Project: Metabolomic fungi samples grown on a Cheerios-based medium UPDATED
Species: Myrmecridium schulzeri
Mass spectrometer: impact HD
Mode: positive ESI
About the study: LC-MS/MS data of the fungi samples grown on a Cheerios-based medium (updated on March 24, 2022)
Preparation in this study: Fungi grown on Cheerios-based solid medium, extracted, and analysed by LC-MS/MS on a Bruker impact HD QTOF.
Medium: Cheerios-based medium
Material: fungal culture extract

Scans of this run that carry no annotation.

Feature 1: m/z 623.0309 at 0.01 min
331.9510	11
393.9705	17
413.9764	11
455.9878	13
475.9896	20
477.9874	34
540.0051	78
541.0100	10
558.0159	34
623.0341	100

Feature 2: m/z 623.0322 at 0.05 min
331.9539	11
351.9579	9
393.9713	23
415.9696	12
455.9858	14
475.9951	15
477.9898	34
540.0052	100
558.0153	28
623.0333	93

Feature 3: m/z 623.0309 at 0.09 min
331.9554	8
393.9683	13
413.9778	8
415.9729	7
455.9909	11
475.9937	16
477.9895	31
540.0056	63
558.0184	16
623.0323	100

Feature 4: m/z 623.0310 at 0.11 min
393.9691	20
413.9730	11
455.9872	17
475.9974	18
477.9846	24
478.9900	11
540.0058	86
541.0045	12
558.0120	29
623.0323	100

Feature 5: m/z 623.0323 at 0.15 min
331.9523	10
393.9709	21
413.9771	10
415.9733	15
455.9872	17
475.9939	15
477.9877	32
540.0049	73
558.0204	24
623.0325	100

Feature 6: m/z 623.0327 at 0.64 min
331.9535	9
393.9707	15
413.9743	10
455.9875	19
475.9921	19
477.9885	32
540.0047	92
541.0082	10
558.0159	19
623.0314	100

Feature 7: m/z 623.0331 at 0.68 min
351.9630	9
393.9699	20
413.9750	10
415.9674	8
455.9847	18
475.9930	14
477.9894	31
540.0059	95
558.0134	35
623.0320	100

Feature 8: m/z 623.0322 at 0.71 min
331.9546	10
393.9695	19
413.9775	13
415.9763	11
475.9911	20
477.9912	22
540.0078	92
541.0089	12
558.0140	22
623.0320	100

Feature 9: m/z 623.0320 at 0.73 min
393.9724	19
413.9760	11
415.9763	14
455.9870	13
475.9962	17
477.9905	38
540.0061	84
541.0101	11
558.0190	34
623.0324	100

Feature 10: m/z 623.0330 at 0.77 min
393.9680	9
413.9733	12
415.9728	12
455.9873	9
475.9915	11
477.9892	20
540.0057	65
541.0085	9
558.0184	16
623.0317	100

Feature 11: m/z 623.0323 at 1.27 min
393.9697	15
413.9747	13
415.9690	10
455.9853	9
475.9968	20
477.9911	24
540.0079	72
541.0096	12
558.0156	24
623.0323	100

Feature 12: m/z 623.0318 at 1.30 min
393.9679	12
413.9765	14
415.9729	7
455.9832	15
475.9931	20
477.9893	26
540.0057	79
541.0097	12
558.0127	27
623.0324	100

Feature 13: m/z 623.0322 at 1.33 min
393.9708	19
413.9747	12
415.9734	12
455.9879	13
475.9930	17
477.9884	30
540.0039	87
541.0109	10
558.0158	20
623.0311	100

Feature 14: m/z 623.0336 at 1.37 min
393.9698	15
413.9754	11
415.9723	8
455.9912	11
475.9943	21
477.9890	18
540.0063	77
541.0010	9
558.0164	23
623.0325	100

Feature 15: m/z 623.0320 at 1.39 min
393.9723	25
413.9743	14
415.9720	15
455.9850	18
475.9955	18
477.9879	41
540.0054	100
541.0090	12
558.0139	35
623.0302	100

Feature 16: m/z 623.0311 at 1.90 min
331.9537	12
393.9705	18
415.9706	13
455.9866	12
475.9946	12
477.9882	29
540.0062	100
541.0108	12
558.0178	27
623.0318	88

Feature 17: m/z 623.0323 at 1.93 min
393.9688	13
413.9750	12
415.9729	12
455.9859	12
475.9939	18
477.9892	32
540.0043	84
541.0065	12
558.0132	25
623.0314	100

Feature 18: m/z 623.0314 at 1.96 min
331.9542	8
393.9701	12
415.9720	7
455.9866	15
475.9969	17
477.9872	31
540.0050	75
541.0079	9
558.0163	28
623.0336	100

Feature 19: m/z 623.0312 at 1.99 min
331.9549	9
393.9690	19
413.9766	14
415.9711	17
455.9898	19
475.9943	21
477.9885	31
540.0065	94
558.0154	31
623.0304	100

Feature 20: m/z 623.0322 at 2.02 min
393.9702	20
413.9785	10
415.9692	12
455.9890	18
475.9928	20
477.9883	36
540.0057	79
541.0046	11
558.0167	29
623.0318	100

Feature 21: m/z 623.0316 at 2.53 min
393.9724	19
413.9800	7
415.9705	7
455.9890	13
475.9932	18
477.9908	25
540.0077	70
541.0082	8
558.0165	31
623.0317	100

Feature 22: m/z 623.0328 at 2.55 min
393.9692	17
413.9781	10
415.9713	16
455.9875	20
475.9937	18
477.9899	29
540.0050	93
541.0076	10
558.0178	39
623.0324	100

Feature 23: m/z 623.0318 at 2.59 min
331.9552	8
393.9684	11
415.9739	10
455.9841	15
475.9921	12
477.9905	24
540.0073	76
541.0122	10
558.0173	33
623.0308	100

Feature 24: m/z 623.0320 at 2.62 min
331.9557	8
393.9687	16
413.9744	11
415.9743	10
455.9912	15
475.9942	18
477.9880	29
540.0065	76
558.0148	25
623.0322	100

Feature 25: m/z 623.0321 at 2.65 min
393.9717	14
413.9744	14
415.9748	11
455.9873	22
475.9961	20
477.9930	28
540.0073	86
541.0065	16
558.0154	29
623.0326	100

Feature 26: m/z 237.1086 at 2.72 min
117.0682	16
145.0643	100
155.0597	36
161.0568	12
173.0577	45
175.0734	14
189.0557	16
191.0676	29
203.0682	16
221.0808	92

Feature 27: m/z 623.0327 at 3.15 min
349.9647	7
393.9711	21
413.9736	8
455.9841	16
475.9972	14
477.9874	31
540.0043	68
541.0118	12
558.0150	30
623.0329	100

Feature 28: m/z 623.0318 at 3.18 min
393.9721	20
413.9809	10
455.9895	16
457.9838	10
475.9953	18
477.9888	38
540.0049	80
541.0176	10
558.0176	30
623.0319	100

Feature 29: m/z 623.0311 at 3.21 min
351.9618	10
393.9688	18
413.9778	13
455.9876	14
475.9968	18
477.9895	34
540.0066	100
541.0088	15
558.0184	26
623.0317	98

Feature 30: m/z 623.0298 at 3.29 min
331.9545	14
393.9704	15
413.9745	14
415.9724	13
457.9796	10
475.9914	16
477.9892	34
540.0048	93
558.0175	28
623.0313	100

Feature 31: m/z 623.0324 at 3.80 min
393.9710	20
413.9745	12
415.9708	10
455.9872	16
475.9966	13
477.9915	35
540.0067	87
541.0055	12
558.0148	28
623.0306	100

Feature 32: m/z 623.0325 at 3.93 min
351.9568	7
393.9709	15
413.9782	11
455.9906	14
475.9915	17
477.9894	31
540.0055	74
541.0085	9
558.0173	21
623.0322	100

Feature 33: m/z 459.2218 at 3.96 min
123.0400	21
123.0801	13
137.0580	21
180.0649	33
183.0603	17
198.1161	13
255.1180	20
269.1378	19
385.2026	100
386.2089	27

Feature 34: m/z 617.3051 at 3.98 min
123.0409	22
161.0078	43
162.0150	37
180.0658	29
267.1214	22
290.1367	50
320.1475	100
323.1459	22
371.0757	37
540.0046	23

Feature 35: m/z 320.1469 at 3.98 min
103.0553	3
109.0634	3
159.0437	47
161.0013	3
177.0543	36
178.0605	3
195.0640	6
207.0651	100
208.0672	8
275.1325	4

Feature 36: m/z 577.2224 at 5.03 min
123.0402	9
217.0492	34
218.0521	6
333.1857	33
334.1828	9
351.1918	7
411.0817	8
549.2251	12
550.2327	5
577.2225	100

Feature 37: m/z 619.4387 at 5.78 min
123.0403	30
223.0936	16
255.1230	15
313.1613	12
455.9839	26
475.9945	15
477.9884	34
540.0078	76
558.0144	17
619.4373	100

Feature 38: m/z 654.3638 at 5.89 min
137.0570	16
137.1312	16
246.1102	22
247.1196	25
248.1284	19
266.1407	27
278.1389	27
296.1497	100
323.1988	16
654.3702	21

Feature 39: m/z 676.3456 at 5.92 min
123.0412	12
137.0562	6
197.0773	7
209.0758	10
288.1196	14
295.1513	7
318.1317	100
319.1346	16
369.1898	5
676.3445	37

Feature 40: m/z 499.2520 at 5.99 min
123.0410	100
137.0578	77
181.0826	72
195.0987	41
197.0784	46
209.0780	78
237.1107	50
253.1041	54
255.1200	50
499.2530	44

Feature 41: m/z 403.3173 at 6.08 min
97.0633	6
109.0635	7
123.0805	6
137.0589	7
149.1323	6
197.0797	6
255.1181	10
329.1591	6
347.2556	7
403.3181	100

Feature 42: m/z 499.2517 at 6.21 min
123.0411	100
123.0804	81
137.0574	57
179.0658	46
181.0828	94
223.0944	64
235.1307	47
237.1079	59
255.1185	72
309.1642	40

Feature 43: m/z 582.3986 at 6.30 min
123.0415	33
209.0778	41
230.1167	88
232.1315	93
237.1091	32
276.1243	100
294.1333	39
302.1024	40
304.1171	54
322.1284	45

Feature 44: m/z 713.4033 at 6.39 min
181.0835	17
191.1785	100
192.1834	14
197.0733	14
206.1649	17
209.0800	20
237.1114	19
255.1208	14
695.3970	22
713.3985	16

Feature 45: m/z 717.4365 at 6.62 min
123.0411	36
137.0568	20
191.1799	100
197.0774	18
209.0777	21
255.1204	22
267.1172	16
479.2417	37
480.2443	22
669.4163	18

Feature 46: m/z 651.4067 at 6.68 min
123.0406	37
181.0828	38
197.0774	31
209.0772	30
237.1101	41
295.1498	40
313.1618	26
329.1572	42
649.3952	78
651.4065	100

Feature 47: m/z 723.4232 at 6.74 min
123.0401	3
137.0570	3
181.0812	2
193.0820	2
255.1191	2
339.0433	3
531.2350	37
532.2397	18
533.2419	4
723.4222	100

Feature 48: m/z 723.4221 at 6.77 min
123.0416	10
137.0556	6
193.0844	8
197.0771	6
209.0770	8
251.1246	5
329.1576	5
531.2349	54
532.2391	16
723.4243	100

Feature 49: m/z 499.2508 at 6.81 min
123.0403	94
181.0825	100
193.0832	57
195.0977	48
197.0784	39
209.0775	57
237.1113	58
251.1255	36
255.1191	52
499.2516	39

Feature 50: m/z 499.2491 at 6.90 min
123.0406	100
181.0815	49
195.0983	50
197.0773	30
209.0759	36
235.1293	27
237.1094	61
251.1256	36
253.1026	24
255.1180	38

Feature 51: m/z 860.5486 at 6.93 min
123.0402	2
137.0577	1
181.0834	1
195.0996	1
253.1047	1
255.1180	1
804.4819	2
805.4835	2
858.5358	8
860.5491	100

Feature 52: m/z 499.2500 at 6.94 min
123.0409	100
179.0686	37
181.0815	54
195.0979	38
197.0774	34
209.0777	42
223.0950	44
237.1089	43
255.1216	34
295.1500	42

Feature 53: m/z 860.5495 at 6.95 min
123.0405	2
137.0569	1
181.0822	1
195.0980	2
237.1108	1
255.1201	1
804.4868	3
805.4819	1
858.5340	21
860.5491	100

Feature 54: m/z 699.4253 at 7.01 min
123.0407	8
137.0555	5
471.2162	8
489.2272	17
490.2305	6
507.2385	100
508.2410	29
509.2472	6
697.4449	9
699.4269	64

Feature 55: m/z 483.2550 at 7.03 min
123.0416	100
181.0815	42
195.0986	46
209.0785	61
223.0944	65
235.1283	45
237.1093	71
267.1222	42
295.1498	40
481.2461	41

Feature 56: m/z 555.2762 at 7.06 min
123.0410	100
137.0567	46
179.0689	34
181.0829	54
193.0839	47
223.0932	41
237.1104	69
251.1252	46
267.1177	36
311.1457	39

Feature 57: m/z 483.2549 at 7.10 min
123.0407	100
137.0552	39
177.0887	45
181.0840	51
209.0786	47
235.1290	36
237.1088	79
293.1366	35
295.1523	50
483.2560	38

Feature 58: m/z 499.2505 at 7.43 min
123.0411	89
137.0565	63
181.0831	100
195.0960	56
209.0772	62
223.0939	44
237.1095	70
255.1199	62
295.1512	60
309.1676	43

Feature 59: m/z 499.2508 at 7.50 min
123.0403	100
137.0558	35
181.0837	59
193.0827	33
195.0970	39
197.0784	34
209.0767	30
223.0935	32
237.1107	42
255.1201	32

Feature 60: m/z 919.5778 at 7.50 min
123.0420	5
137.0563	5
195.1002	5
197.0772	4
209.0793	5
267.1164	3
283.1139	4
295.1513	4
863.5216	3
919.5762	100

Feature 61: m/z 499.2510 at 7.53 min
123.0407	100
137.0572	41
179.1041	38
181.0823	52
195.0990	42
223.0955	49
251.1260	39
253.1042	48
255.1201	42
295.1523	54

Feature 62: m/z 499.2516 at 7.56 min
123.0406	100
181.0827	63
195.0987	52
197.0793	47
209.0799	48
223.0928	42
237.1078	56
255.1190	51
295.1528	41
309.1671	46

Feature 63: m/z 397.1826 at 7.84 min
123.0408	71
179.1034	60
193.0824	92
207.0981	61
209.0761	100
223.0948	51
251.1231	43
267.1170	44
395.2015	42
397.1871	54

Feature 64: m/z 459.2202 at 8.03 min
121.0605	15
123.0416	22
137.0588	22
179.0659	13
181.0848	24
183.0602	16
197.0793	18
255.1185	35
269.1303	23
457.3498	100

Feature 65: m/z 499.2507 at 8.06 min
123.0406	100
137.0562	42
181.0830	73
183.0605	40
193.0835	41
195.0984	63
197.0787	58
237.1085	62
255.1204	74
295.1506	50

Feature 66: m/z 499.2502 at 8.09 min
123.0409	100
137.0555	66
179.1037	51
181.0826	57
195.0989	60
209.0781	50
237.1088	63
255.1199	66
295.1495	45
497.2723	46

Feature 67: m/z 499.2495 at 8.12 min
123.0415	100
137.0564	40
179.1038	43
181.0831	74
195.0971	35
197.0765	41
209.0792	41
221.1139	33
237.1095	58
309.1675	33

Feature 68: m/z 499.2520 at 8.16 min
123.0415	99
137.0572	70
181.0826	97
195.0987	47
197.0785	51
209.0782	72
221.1139	40
237.1101	100
255.1205	70
295.1494	62

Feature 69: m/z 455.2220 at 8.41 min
121.0616	36
123.0406	100
137.0567	67
181.0824	39
195.0999	30
197.0765	33
209.0767	41
223.0926	34
237.1116	34
251.1243	34

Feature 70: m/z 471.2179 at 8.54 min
123.0415	100
137.0558	46
195.0983	37
197.0776	30
209.0789	77
223.0915	39
255.1184	48
267.1210	32
281.1425	26
295.1535	26

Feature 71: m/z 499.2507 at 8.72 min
121.0608	33
123.0413	100
181.0829	42
195.0979	39
197.0789	26
209.0788	31
237.1091	31
251.1258	37
255.1177	30
499.2516	30

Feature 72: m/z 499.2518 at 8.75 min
123.0416	100
137.0573	34
179.0673	30
181.0849	62
195.0975	33
209.0761	34
223.0942	34
237.1086	66
255.1224	42
499.2574	28

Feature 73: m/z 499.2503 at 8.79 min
123.0406	100
137.0557	27
181.0841	35
183.0623	36
195.0988	46
197.0768	34
209.0768	28
237.1100	55
251.1280	33
255.1188	31

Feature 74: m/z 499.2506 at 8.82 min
121.0623	44
123.0408	100
137.0555	61
181.0837	66
195.0988	44
197.0786	36
223.0917	39
235.1299	47
237.1062	73
255.1200	66

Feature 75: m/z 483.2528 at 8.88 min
122.0960	35
123.0404	100
137.0553	31
181.0831	61
209.0773	54
223.0961	60
235.1288	37
237.1082	68
277.1408	33
293.1357	36

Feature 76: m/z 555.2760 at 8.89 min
123.0401	100
137.0551	36
181.0845	62
193.0828	46
197.0775	38
209.0760	44
223.0937	35
237.1092	65
251.1247	38
295.1518	47

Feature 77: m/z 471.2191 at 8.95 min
123.0415	100
181.0814	50
193.0827	43
195.0997	38
197.0767	35
209.0780	86
223.0948	59
255.1210	34
267.1223	57
281.1355	32

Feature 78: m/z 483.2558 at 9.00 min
123.0413	100
137.0572	33
181.0835	81
193.0830	38
195.0984	39
209.0792	47
223.0941	58
235.1315	40
237.1111	59
295.1523	45

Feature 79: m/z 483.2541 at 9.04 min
123.0404	100
137.0578	42
177.0894	38
181.0822	82
193.0825	56
195.0976	47
209.0773	65
223.0946	42
237.1079	51
251.1266	39

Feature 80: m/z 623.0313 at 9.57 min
393.9706	19
413.9777	13
415.9753	14
455.9875	18
475.9923	16
477.9884	28
540.0078	73
558.0186	26
559.0173	8
623.0305	100

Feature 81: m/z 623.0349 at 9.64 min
289.9422	11
393.9685	22
413.9778	16
415.9713	12
455.9831	13
475.9924	25
477.9890	33
540.0056	100
558.0165	31
623.0324	100

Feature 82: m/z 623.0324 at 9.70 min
331.9532	12
393.9734	13
413.9755	12
415.9736	11
455.9862	16
475.9972	18
477.9884	27
540.0066	88
558.0197	26
623.0314	100

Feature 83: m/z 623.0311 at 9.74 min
331.9528	8
351.9564	10
393.9690	15
415.9749	9
455.9859	9
475.9914	13
477.9910	32
540.0062	77
558.0196	19
623.0326	100

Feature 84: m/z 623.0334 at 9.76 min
351.9541	7
393.9694	16
413.9760	13
455.9913	12
475.9930	16
477.9889	28
540.0069	100
541.0120	9
558.0150	30
623.0311	89
